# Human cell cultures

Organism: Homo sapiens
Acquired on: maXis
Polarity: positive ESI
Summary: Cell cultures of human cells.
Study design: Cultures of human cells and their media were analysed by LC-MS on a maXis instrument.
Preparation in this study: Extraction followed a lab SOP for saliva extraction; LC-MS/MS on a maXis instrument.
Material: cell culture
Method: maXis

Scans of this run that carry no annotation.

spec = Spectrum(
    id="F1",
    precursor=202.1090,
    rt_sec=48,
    productMz=[116.0334, 161.9687, 177.9840, 183.1698, 184.0897, 187.0515, 202.1130],
    abundance=[19, 20, 18, 13, 29, 11, 100]
)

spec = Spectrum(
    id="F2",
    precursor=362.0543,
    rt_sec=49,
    productMz=[142.9389, 167.9710, 241.9627, 242.0977, 242.1539, 243.1054, 243.8246, 278.9052, 360.1839],
    abundance=[30, 15, 23, 100, 14, 42, 10, 12, 24]
)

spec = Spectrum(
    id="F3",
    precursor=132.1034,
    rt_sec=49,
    productMz=[86.0969, 99.9643, 132.1050],
    abundance=[13, 8, 100]
)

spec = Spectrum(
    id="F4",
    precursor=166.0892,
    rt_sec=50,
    productMz=[120.0773, 121.0853, 131.0478, 137.0987, 149.0937],
    abundance=[100, 34, 47, 47, 36]
)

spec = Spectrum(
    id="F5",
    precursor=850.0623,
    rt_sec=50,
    productMz=[227.9277, 248.9266, 255.9214, 268.0006, 354.9948, 406.9624, 451.9460, 471.2795, 523.9514, 535.9200, 552.0107, 555.6954, 620.8823, 655.0577, 675.9644, 807.9179, 807.9974, 808.9980],
    abundance=[9, 12, 7, 9, 7, 9, 8, 7, 9, 7, 6, 11, 8, 11, 12, 8, 100, 18]
)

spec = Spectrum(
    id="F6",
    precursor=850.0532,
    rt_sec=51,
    productMz=[236.9641, 284.8690, 337.9431, 386.9909, 422.3671, 451.9608, 480.0186, 489.7353, 501.9994, 543.9440, 563.9647, 655.9731, 675.9753, 695.9882, 808.0006, 809.0194, 811.0264, 850.0511],
    abundance=[8, 8, 6, 6, 6, 6, 7, 6, 8, 6, 6, 7, 7, 9, 100, 19, 7, 36]
)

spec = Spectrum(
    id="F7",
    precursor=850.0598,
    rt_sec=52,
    productMz=[130.0528, 248.9137, 251.9408, 297.9531, 299.9171, 318.8011, 368.9762, 379.0210, 391.9791, 655.9623, 675.9866, 807.9261, 808.0038, 808.5881, 808.9982, 809.0462, 810.0113, 813.0997],
    abundance=[6, 5, 5, 8, 6, 6, 11, 8, 7, 6, 10, 5, 100, 9, 15, 5, 8, 6]
)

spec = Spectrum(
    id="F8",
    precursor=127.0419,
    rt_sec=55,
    productMz=[127.0390, 127.3159],
    abundance=[100, 6]
)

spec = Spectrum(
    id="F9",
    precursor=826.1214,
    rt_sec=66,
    productMz=[192.2315, 205.0904, 391.9683, 431.9759, 451.9117, 457.9914, 491.8699, 537.9899, 622.0387, 623.0341, 626.5484, 646.8430, 655.9689, 672.7759, 693.9072, 821.9950, 823.0115],
    abundance=[7, 16, 17, 10, 21, 14, 11, 11, 100, 34, 4, 23, 14, 8, 13, 12, 14]
)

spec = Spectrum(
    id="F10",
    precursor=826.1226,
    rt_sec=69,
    productMz=[189.0748, 205.0988, 366.9040, 413.9830, 448.2679, 451.8981, 476.0165, 477.9673, 538.9755, 622.0247, 623.0258, 670.7396, 672.6733, 732.6710, 747.4337, 821.9969],
    abundance=[14, 9, 11, 8, 2, 11, 6, 3, 8, 100, 14, 8, 12, 8, 4, 7]
)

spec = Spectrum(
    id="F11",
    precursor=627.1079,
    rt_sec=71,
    productMz=[206.1129, 207.9694, 227.0796, 227.9141, 243.0372, 245.9373, 269.9325, 283.0186, 335.9579, 392.9667, 393.9707, 394.9622, 431.1797, 433.1963, 436.9836, 623.0325, 624.0224, 625.0334],
    abundance=[7, 10, 100, 8, 5, 6, 7, 5, 6, 8, 5, 6, 11, 6, 7, 11, 55, 16]
)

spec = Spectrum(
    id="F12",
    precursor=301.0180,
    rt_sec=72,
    productMz=[173.0350, 184.0816, 185.0836, 186.0903, 215.9121, 221.0609, 222.0683, 236.1828, 237.2138, 254.1364, 256.9138, 283.9083, 285.1851],
    abundance=[21, 21, 32, 48, 29, 100, 31, 4, 46, 38, 8, 23, 23]
)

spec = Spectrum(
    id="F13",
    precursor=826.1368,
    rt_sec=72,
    productMz=[185.9717, 188.0690, 205.0990, 244.9275, 254.9662, 332.9051, 362.8408, 413.9668, 416.8174, 537.8110, 540.9984, 595.0177, 618.2167, 622.0309, 622.9163, 623.0165, 630.8484, 709.6725],
    abundance=[19, 41, 45, 14, 20, 10, 18, 21, 16, 26, 14, 16, 17, 100, 11, 25, 12, 8]
)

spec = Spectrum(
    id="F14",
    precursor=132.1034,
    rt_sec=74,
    productMz=[86.0997, 132.1056],
    abundance=[61, 100]
)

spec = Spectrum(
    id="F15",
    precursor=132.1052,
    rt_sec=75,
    productMz=[86.0958, 113.9631, 132.1054],
    abundance=[44, 38, 100]
)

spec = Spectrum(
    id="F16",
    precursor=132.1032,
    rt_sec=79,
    productMz=[86.0990, 87.1019, 132.1046],
    abundance=[72, 23, 100]
)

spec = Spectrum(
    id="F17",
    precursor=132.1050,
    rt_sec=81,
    productMz=[86.0985, 87.1040, 113.9648, 113.9875, 132.1025],
    abundance=[45, 11, 19, 10, 100]
)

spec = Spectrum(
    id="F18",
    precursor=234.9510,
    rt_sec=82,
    productMz=[113.9618, 146.0752, 154.9935, 193.9195, 195.1010, 200.9354, 209.9340, 211.9305, 217.1516, 229.9406, 230.0191],
    abundance=[87, 12, 57, 44, 18, 18, 21, 20, 15, 100, 8]
)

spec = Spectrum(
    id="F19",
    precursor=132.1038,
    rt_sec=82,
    productMz=[113.9674, 132.1029],
    abundance=[12, 100]
)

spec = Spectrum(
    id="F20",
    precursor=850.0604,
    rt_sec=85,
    productMz=[137.0498, 238.9518, 248.9224, 265.0210, 293.8185, 299.9293, 317.9369, 357.9636, 387.8392, 462.0378, 518.9451, 523.9405, 563.9598, 656.9643, 675.9840, 808.0071, 809.0084, 850.0529],
    abundance=[6, 7, 6, 7, 7, 7, 7, 12, 7, 6, 7, 7, 9, 8, 13, 100, 25, 53]
)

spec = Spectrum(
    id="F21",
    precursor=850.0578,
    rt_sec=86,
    productMz=[227.9610, 299.9373, 308.1145, 317.9387, 359.9523, 388.9802, 419.7273, 431.9464, 505.0105, 523.9473, 563.9586, 583.9774, 655.9805, 695.9778, 808.0093, 809.0060, 809.9927, 850.0500],
    abundance=[8, 10, 7, 8, 8, 7, 9, 11, 7, 8, 10, 8, 7, 7, 100, 36, 14, 58]
)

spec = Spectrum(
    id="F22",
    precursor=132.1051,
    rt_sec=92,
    productMz=[86.0973, 86.1169, 113.9686, 114.0632, 132.1038],
    abundance=[100, 21, 18, 18, 84]
)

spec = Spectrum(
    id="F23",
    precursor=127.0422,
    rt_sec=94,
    productMz=[126.0985, 127.0388],
    abundance=[23, 100]
)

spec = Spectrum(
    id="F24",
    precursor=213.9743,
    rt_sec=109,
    productMz=[139.0732, 154.9296, 177.9467, 178.9680, 190.9697, 195.1125, 195.9570],
    abundance=[64, 38, 43, 10, 35, 40, 100]
)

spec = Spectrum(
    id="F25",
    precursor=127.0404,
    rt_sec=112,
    productMz=[126.0563, 126.0915, 127.0408, 127.0724, 127.1344],
    abundance=[25, 26, 100, 32, 6]
)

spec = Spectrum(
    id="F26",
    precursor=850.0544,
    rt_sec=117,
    productMz=[234.9630, 248.9129, 279.9182, 305.9691, 308.8717, 337.9555, 471.9444, 502.8296, 506.7618, 520.8488, 538.9048, 563.9445, 622.0178, 716.8113, 808.0063, 808.0870, 808.9947, 850.0486],
    abundance=[4, 7, 5, 4, 4, 5, 6, 5, 5, 4, 5, 6, 5, 5, 100, 5, 26, 31]
)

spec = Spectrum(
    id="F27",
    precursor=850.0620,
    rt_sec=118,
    productMz=[172.9812, 226.9192, 277.9530, 278.8545, 299.9225, 306.9065, 308.8867, 320.9120, 359.9369, 393.1179, 431.9600, 451.9556, 563.9641, 571.8704, 675.9903, 807.9986, 809.0302, 850.0604],
    abundance=[8, 7, 6, 7, 8, 6, 7, 7, 10, 6, 6, 7, 7, 8, 13, 100, 16, 36]
)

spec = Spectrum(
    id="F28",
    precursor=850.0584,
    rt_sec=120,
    productMz=[155.0835, 227.9493, 262.8863, 278.9683, 324.9193, 359.9384, 406.8628, 460.9837, 541.8779, 544.8762, 552.0220, 616.7888, 621.0175, 675.9758, 807.7630, 808.0042, 808.9981, 810.0115],
    abundance=[6, 5, 5, 6, 5, 6, 6, 7, 5, 5, 5, 5, 6, 22, 7, 100, 24, 6]
)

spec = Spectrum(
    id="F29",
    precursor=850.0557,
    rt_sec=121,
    productMz=[236.9645, 238.9545, 297.9211, 340.9129, 391.8000, 409.9469, 517.0049, 564.9486, 565.9596, 583.9719, 622.0366, 655.9889, 675.9752, 695.9712, 808.0021, 809.0153, 810.0195, 850.0538],
    abundance=[7, 6, 8, 6, 6, 6, 6, 6, 6, 6, 8, 5, 10, 6, 100, 14, 9, 34]
)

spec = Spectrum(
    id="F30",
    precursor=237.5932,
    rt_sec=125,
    productMz=[84.0434, 102.0562, 126.0938, 130.0508, 136.9198, 140.0590, 150.0714, 152.0572, 152.1058, 158.9776, 159.0554, 164.0633, 172.9480, 190.9524, 195.9537, 207.1235, 213.9578, 221.1417],
    abundance=[36, 21, 31, 43, 22, 18, 58, 35, 21, 16, 18, 100, 26, 18, 34, 34, 34, 16]
)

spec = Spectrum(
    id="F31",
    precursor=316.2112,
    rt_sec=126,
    productMz=[102.0950, 149.0619, 177.0590, 316.2097],
    abundance=[100, 41, 36, 63]
)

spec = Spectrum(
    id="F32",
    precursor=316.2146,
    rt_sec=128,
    productMz=[102.0904, 105.0376, 201.8657, 233.2268, 316.2146],
    abundance=[14, 12, 12, 9, 100]
)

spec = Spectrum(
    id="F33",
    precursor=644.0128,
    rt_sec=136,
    productMz=[118.0882, 197.0520, 360.8840, 526.9501, 555.5260, 644.0139],
    abundance=[26, 28, 23, 7, 4, 100]
)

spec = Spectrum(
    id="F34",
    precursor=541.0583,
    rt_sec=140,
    productMz=[156.0126, 157.0203, 271.0322, 271.9073, 272.0338, 309.0017, 327.0433, 360.9625, 398.7520, 402.7975, 403.9649, 440.9188, 450.2762, 497.6611, 498.4954, 518.9960, 523.1377],
    abundance=[40, 6, 100, 3, 24, 8, 7, 6, 3, 5, 6, 6, 7, 3, 12, 8, 1]
)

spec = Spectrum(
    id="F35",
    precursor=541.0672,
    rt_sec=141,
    productMz=[156.0110, 156.0652, 256.1348, 271.0332, 272.0319, 293.0154, 342.9532, 393.9731, 428.9868, 458.9291],
    abundance=[26, 8, 5, 100, 11, 6, 5, 4, 5, 6]
)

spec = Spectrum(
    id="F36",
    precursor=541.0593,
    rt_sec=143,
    productMz=[101.0737, 108.0468, 156.0135, 271.0320, 272.0353, 273.0282, 274.7164, 300.0337, 303.2079, 386.9749, 411.3639, 450.2975],
    abundance=[1, 3, 14, 100, 14, 9, 2, 1, 2, 1, 1, 1]
)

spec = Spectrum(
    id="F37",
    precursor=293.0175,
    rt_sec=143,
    productMz=[194.9292, 252.9539, 277.1788],
    abundance=[27, 52, 100]
)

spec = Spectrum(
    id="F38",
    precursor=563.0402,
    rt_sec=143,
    productMz=[192.1039, 201.1694, 217.0774, 268.1935, 273.0209, 293.0161, 294.0204, 295.0215, 295.1181, 311.0219, 342.8186, 385.9335, 439.9394, 461.9077, 545.7413],
    abundance=[9, 9, 7, 9, 11, 100, 21, 6, 10, 10, 10, 13, 5, 9, 13]
)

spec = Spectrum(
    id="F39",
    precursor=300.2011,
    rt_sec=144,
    productMz=[124.1181, 143.0919, 183.1137, 193.1329, 202.1087, 204.1073, 209.9352, 216.1244, 219.0200, 245.1495, 255.2121],
    abundance=[38, 55, 52, 58, 100, 79, 40, 35, 53, 84, 55]
)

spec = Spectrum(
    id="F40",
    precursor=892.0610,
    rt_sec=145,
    productMz=[156.0178, 267.9428, 271.0335, 272.0333, 311.9476, 337.9536, 521.9209, 539.9837, 543.8222, 543.8936, 564.8492, 598.2704, 621.9079, 622.0276, 622.1853, 623.0247, 624.0423, 680.3252],
    abundance=[10, 7, 30, 13, 11, 7, 7, 8, 8, 7, 7, 7, 15, 100, 7, 24, 6, 7]
)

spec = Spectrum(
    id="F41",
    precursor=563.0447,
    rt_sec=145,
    productMz=[218.0454, 255.9176, 293.0078, 294.0025, 311.0302, 414.9935],
    abundance=[13, 17, 100, 14, 15, 4]
)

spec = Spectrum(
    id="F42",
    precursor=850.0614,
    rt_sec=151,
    productMz=[165.9467, 248.9260, 391.9369, 404.8383, 406.9127, 408.7954, 431.9421, 469.9499, 472.9447, 487.9172, 543.9688, 563.9854, 564.9652, 584.9725, 617.7419, 675.9840, 808.0021, 809.0040],
    abundance=[7, 7, 7, 8, 8, 8, 10, 10, 11, 8, 9, 8, 10, 10, 7, 9, 100, 22]
)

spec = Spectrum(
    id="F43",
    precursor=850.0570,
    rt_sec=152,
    productMz=[130.0107, 227.9253, 228.9104, 250.9211, 306.8603, 329.8204, 380.8021, 411.9532, 451.9609, 454.8927, 456.9594, 563.9722, 675.9747, 797.3950, 807.9902, 809.0059, 809.9902, 848.3146],
    abundance=[9, 13, 22, 9, 10, 10, 9, 12, 11, 9, 10, 10, 14, 10, 100, 36, 13, 10]
)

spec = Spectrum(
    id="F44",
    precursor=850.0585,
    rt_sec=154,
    productMz=[226.9949, 299.9327, 317.9281, 370.9727, 471.9523, 518.7585, 543.9532, 552.0049, 556.7640, 563.9562, 583.9684, 584.4363, 615.5397, 622.7947, 675.9858, 807.9974, 808.9982, 850.0522],
    abundance=[6, 8, 7, 6, 7, 6, 16, 6, 6, 6, 6, 7, 6, 7, 7, 100, 12, 38]
)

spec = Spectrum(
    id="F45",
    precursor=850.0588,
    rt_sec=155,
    productMz=[244.1294, 245.9460, 319.9392, 335.9525, 359.9351, 373.1140, 404.8580, 419.9565, 488.6871, 552.0003, 655.9571, 675.9818, 678.0323, 787.9980, 807.6552, 807.9983, 808.9875, 850.0482],
    abundance=[8, 12, 8, 7, 8, 7, 8, 10, 11, 7, 9, 20, 8, 7, 9, 100, 15, 54]
)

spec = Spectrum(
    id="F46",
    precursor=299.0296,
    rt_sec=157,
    productMz=[85.0679, 115.0777, 116.0339, 138.0562, 142.9422, 184.0104, 185.0122, 216.1255, 217.9224, 255.8861, 263.1198],
    abundance=[34, 24, 24, 17, 21, 100, 18, 26, 19, 26, 5]
)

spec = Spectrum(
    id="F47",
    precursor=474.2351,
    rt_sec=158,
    productMz=[93.0734, 111.0034, 123.1237, 159.0211, 159.0605, 176.0935, 204.0577, 216.1209, 226.1593, 259.8287, 259.9332, 260.1150, 342.1855, 362.9106, 472.2862, 474.2336],
    abundance=[13, 13, 15, 3, 13, 9, 21, 41, 18, 7, 2, 39, 11, 12, 11, 100]
)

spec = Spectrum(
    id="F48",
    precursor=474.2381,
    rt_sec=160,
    productMz=[123.1142, 152.1418, 202.0236, 216.1245, 229.1541, 232.1887, 239.0956, 260.1174, 261.1800, 342.1937, 343.9678, 373.9515, 472.0675, 474.2340],
    abundance=[7, 16, 24, 27, 9, 15, 12, 61, 33, 15, 3, 15, 15, 100]
)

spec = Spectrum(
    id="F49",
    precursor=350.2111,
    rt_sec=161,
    productMz=[99.0433, 123.1200, 135.1182, 142.9401, 143.0964, 151.0281, 176.0894, 202.1082, 216.1196, 227.1378, 243.1530, 250.1542, 263.1650, 324.2242, 327.2007, 332.1565, 342.2521, 350.2088],
    abundance=[12, 16, 10, 10, 11, 10, 9, 47, 14, 15, 25, 15, 9, 10, 10, 11, 9, 100]
)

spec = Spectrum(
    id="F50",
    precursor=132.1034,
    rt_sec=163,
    productMz=[86.0797, 86.0965, 113.9636, 132.1046],
    abundance=[7, 35, 7, 100]
)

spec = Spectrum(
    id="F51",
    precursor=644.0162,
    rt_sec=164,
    productMz=[280.0952, 281.1647, 300.0678, 429.6821, 512.7419, 566.7335, 599.9280, 641.1426],
    abundance=[88, 100, 89, 80, 73, 70, 46, 68]
)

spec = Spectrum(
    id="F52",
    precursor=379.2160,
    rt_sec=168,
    productMz=[84.0832, 164.9153, 177.9915, 203.0553, 216.1205, 250.1566, 260.1169, 272.1490, 309.1529, 313.2112, 324.2138, 353.1160],
    abundance=[51, 55, 26, 61, 30, 8, 100, 90, 24, 52, 31, 28]
)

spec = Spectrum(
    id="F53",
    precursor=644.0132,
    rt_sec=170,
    productMz=[183.0288, 185.1811, 274.8834, 317.0330, 403.8043, 418.9590, 427.1130, 432.0854, 448.2604, 481.8002, 510.0641, 526.0468, 548.9893, 577.9633],
    abundance=[100, 19, 86, 53, 93, 54, 28, 87, 68, 77, 61, 54, 89, 87]
)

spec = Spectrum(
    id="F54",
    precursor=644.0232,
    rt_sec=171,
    productMz=[147.0765, 185.0943, 345.0006, 349.1985, 389.8658, 405.8449, 432.7832, 501.7594, 544.9219, 560.8510, 612.7247, 641.4019],
    abundance=[74, 69, 79, 52, 62, 19, 58, 46, 96, 100, 13, 53]
)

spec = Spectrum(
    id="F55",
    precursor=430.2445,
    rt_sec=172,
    productMz=[123.1162, 133.0498, 159.0654, 160.1283, 174.0770, 206.2069, 216.1236, 217.1227, 218.1262, 218.2753, 227.9735, 251.9592, 289.8742, 299.0467, 430.2451],
    abundance=[9, 5, 6, 4, 2, 2, 67, 4, 7, 2, 2, 6, 4, 6, 100]
)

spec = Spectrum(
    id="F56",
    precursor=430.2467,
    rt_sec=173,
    productMz=[115.0475, 123.1219, 216.1219, 217.1227, 218.9622, 309.8920, 327.8628, 386.8531, 421.1913, 430.2447],
    abundance=[12, 22, 49, 13, 12, 8, 7, 7, 8, 100]
)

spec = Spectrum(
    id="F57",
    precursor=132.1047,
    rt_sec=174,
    productMz=[86.0962, 87.0948, 91.9636, 103.0559, 132.1026],
    abundance=[58, 12, 13, 12, 100]
)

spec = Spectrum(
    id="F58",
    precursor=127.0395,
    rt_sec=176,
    productMz=[86.3153, 99.0937, 127.0388],
    abundance=[14, 47, 100]
)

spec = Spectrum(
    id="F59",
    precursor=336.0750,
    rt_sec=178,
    productMz=[139.1202, 142.0968, 217.0896, 225.0764, 254.0971, 255.0994, 256.1186, 257.1114, 270.0915, 271.1040, 293.1970, 298.3600, 336.0734],
    abundance=[6, 6, 4, 2, 19, 15, 6, 5, 3, 7, 5, 6, 100]
)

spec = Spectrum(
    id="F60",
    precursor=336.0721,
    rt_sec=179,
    productMz=[89.9409, 216.1188, 227.1420, 238.9481, 255.1007, 270.0895, 317.3141, 336.0692],
    abundance=[3, 21, 16, 12, 4, 7, 11, 100]
)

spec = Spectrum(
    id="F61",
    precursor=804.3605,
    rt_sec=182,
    productMz=[176.0928, 183.0805, 231.1004, 260.0971, 289.1468, 357.1010, 375.1242, 418.1903, 434.2132, 519.2379, 601.2911, 607.7974, 619.2797, 656.2460, 745.3281, 794.8422, 795.8593, 804.3534],
    abundance=[32, 32, 33, 36, 46, 58, 100, 65, 31, 42, 50, 38, 35, 76, 47, 53, 31, 94]
)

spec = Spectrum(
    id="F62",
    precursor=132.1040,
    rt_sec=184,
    productMz=[86.0977, 91.5056, 99.5162, 108.5218, 109.5192, 111.5170],
    abundance=[100, 58, 52, 81, 64, 7]
)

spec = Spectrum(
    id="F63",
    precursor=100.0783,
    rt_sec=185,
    productMz=[100.0397, 100.0773, 100.5087],
    abundance=[17, 100, 4]
)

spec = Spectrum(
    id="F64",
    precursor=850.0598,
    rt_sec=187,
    productMz=[197.1320, 236.9570, 245.1465, 269.1386, 339.9471, 352.0997, 424.9420, 432.9497, 442.8099, 491.9689, 523.9741, 619.8452, 649.9581, 675.9946, 754.7584, 807.9969, 808.9882, 809.0396],
    abundance=[5, 6, 6, 6, 6, 8, 7, 5, 6, 5, 5, 6, 5, 11, 6, 100, 17, 5]
)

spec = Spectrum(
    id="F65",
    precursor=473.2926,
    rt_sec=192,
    productMz=[102.0895, 123.1231, 134.9620, 199.0605, 210.8507, 274.1614, 367.2824, 421.0961, 463.8296],
    abundance=[65, 81, 100, 40, 52, 55, 32, 55, 64]
)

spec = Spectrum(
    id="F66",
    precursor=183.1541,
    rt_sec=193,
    productMz=[86.0989, 90.9478, 93.0385, 97.9741, 109.0612, 114.9356, 130.9547, 141.9563, 142.9614, 147.0965, 159.9680, 160.9771, 161.0965, 161.9643, 179.1166, 179.9831],
    abundance=[25, 21, 12, 19, 14, 17, 21, 19, 12, 16, 100, 26, 47, 29, 25, 15]
)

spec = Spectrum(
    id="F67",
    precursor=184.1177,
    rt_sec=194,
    productMz=[77.0080, 81.0726, 91.0585, 98.9583, 115.9608, 116.9340, 125.0671, 132.9657, 156.1417, 161.0988, 161.9743, 163.1127, 165.1304, 165.1653, 166.0899, 179.1122, 179.9740, 184.1194],
    abundance=[16, 16, 23, 16, 18, 16, 20, 17, 20, 100, 25, 12, 13, 13, 17, 23, 12, 49]
)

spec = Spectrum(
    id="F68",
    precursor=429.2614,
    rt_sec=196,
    productMz=[184.1442, 185.0860, 202.1100, 274.8843, 309.8723, 312.8224, 321.7248, 322.1767, 326.7061, 329.0285, 373.2004, 374.1952, 388.0895, 426.7778, 429.2597],
    abundance=[26, 17, 33, 22, 19, 24, 30, 22, 10, 30, 20, 19, 17, 21, 100]
)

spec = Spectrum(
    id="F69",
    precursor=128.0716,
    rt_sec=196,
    productMz=[127.1101, 128.0709, 128.4202],
    abundance=[19, 100, 5]
)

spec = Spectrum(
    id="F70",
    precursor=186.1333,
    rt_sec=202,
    productMz=[114.9577, 115.9704, 117.9465, 127.0907, 132.9692, 134.9622, 143.9549, 161.9714, 163.1112, 163.9649, 164.1162, 167.0520, 167.1107, 170.1238, 179.9806, 181.1221],
    abundance=[21, 17, 20, 13, 17, 21, 16, 38, 100, 5, 14, 14, 20, 5, 4, 25]
)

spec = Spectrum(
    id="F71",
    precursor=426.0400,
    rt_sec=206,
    productMz=[107.0619, 108.0470, 123.0450, 156.0073, 166.0685, 168.0988, 235.1346, 246.1327, 296.9652, 302.9339, 307.8661, 311.0137, 311.0416, 322.8987, 327.9256, 328.8833, 395.1995, 401.9147],
    abundance=[69, 64, 37, 100, 39, 94, 59, 70, 56, 57, 77, 70, 36, 31, 55, 57, 42, 70]
)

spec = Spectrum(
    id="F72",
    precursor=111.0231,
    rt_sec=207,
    productMz=[90.5100, 97.0106, 98.5127, 99.5164, 99.6218, 100.5099, 105.8576, 108.5176, 109.4981],
    abundance=[18, 39, 100, 54, 18, 16, 14, 14, 14]
)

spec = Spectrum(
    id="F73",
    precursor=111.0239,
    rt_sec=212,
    productMz=[88.0073, 88.0212, 97.0100, 97.9521, 108.8531, 109.0197],
    abundance=[58, 63, 100, 39, 14, 82]
)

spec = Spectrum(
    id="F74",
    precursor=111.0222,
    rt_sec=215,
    productMz=[97.0154, 98.0193, 108.0192],
    abundance=[94, 100, 75]
)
